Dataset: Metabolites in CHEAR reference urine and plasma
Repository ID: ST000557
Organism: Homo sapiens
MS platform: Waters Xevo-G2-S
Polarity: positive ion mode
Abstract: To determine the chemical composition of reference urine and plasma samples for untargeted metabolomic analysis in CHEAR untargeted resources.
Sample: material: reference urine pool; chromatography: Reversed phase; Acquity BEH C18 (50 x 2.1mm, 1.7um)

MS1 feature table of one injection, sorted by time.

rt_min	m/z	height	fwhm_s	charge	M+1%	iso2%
7.39	138.991	1.6e2	11	-	-	-
7.39	158.013	1.3e2	8	-	-	-
7.39	97.515	1.3e2	11	-	-	-
7.42	167.024	1.9e2	7	-	-	-
7.42	140.002	8.3e1	10	-	-	-
7.42	98.636	7.3e1	8	-	-	-
7.44	183.979	1.2e2	14	-	-	-
7.48	139.968	1.0e2	7	-	-	-
7.49	194.121	2.0e2	7	-	-	-
7.49	131.535	1.8e2	9	-	-	-
7.56	82.016	2.0e2	5	-	-	-
7.56	187.966	1.7e2	8	-	-	-
7.56	97.514	1.5e2	8	-	-	-
7.56	236.966	1.4e2	6	-	-	-
7.58	100.954	2.0e2	9	-	-	-
7.58	143.963	2.0e2	7	-	-	-
7.58	103.962	1.5e2	10	-	-	-
7.59	144.974	2.0e2	11	-	-	-
7.66	83.539	2.0e2	9	-	-	-
7.66	125.997	2.0e2	12	-	-	-
7.66	145.957	1.6e2	13	-	-	-
7.66	99.641	1.2e2	10	-	-	-
7.68	117.961	2.0e2	12	-	-	-
7.68	155.991	2.0e2	8	-	-	-
7.68	109.995	1.2e2	5	-	-	-
7.68	172.950	1.0e2	7	-	-	-
7.70	101.010	2.0e2	10	-	-	-
7.70	91.626	2.0e2	11	-	-	-
7.71	102.012	1.7e2	9	-	-	-
7.73	94.541	1.9e2	13	-	-	-
7.79	109.521	2.0e2	21	-	-	-
7.79	234.943	1.6e2	6	-	-	-
7.79	84.013	1.3e2	8	-	-	-
7.80	141.002	2.0e2	6	-	-	-
7.84	152.991	2.0e2	9	-	-	-
7.84	112.527	2.0e2	16	-	-	-
7.84	288.894	1.4e2	14	-	-	-
7.84	159.972	1.3e2	9	-	-	-
7.85	112.514	1.9e2	12	-	-	-
7.87	201.993	1.6e2	17	-	-	-
7.89	114.964	2.0e2	22	-	-	-
7.89	279.110	1.3e2	22	-	-	-
7.92	160.967	1.3e2	8	-	-	-
7.95	98.987	1.7e2	8	-	-	-
7.97	102.013	2.0e2	7	-	-	-
7.97	90.525	1.3e2	5	-	-	-
8.01	193.943	2.0e2	12	-	-	-
8.01	183.973	1.7e2	7	-	-	-
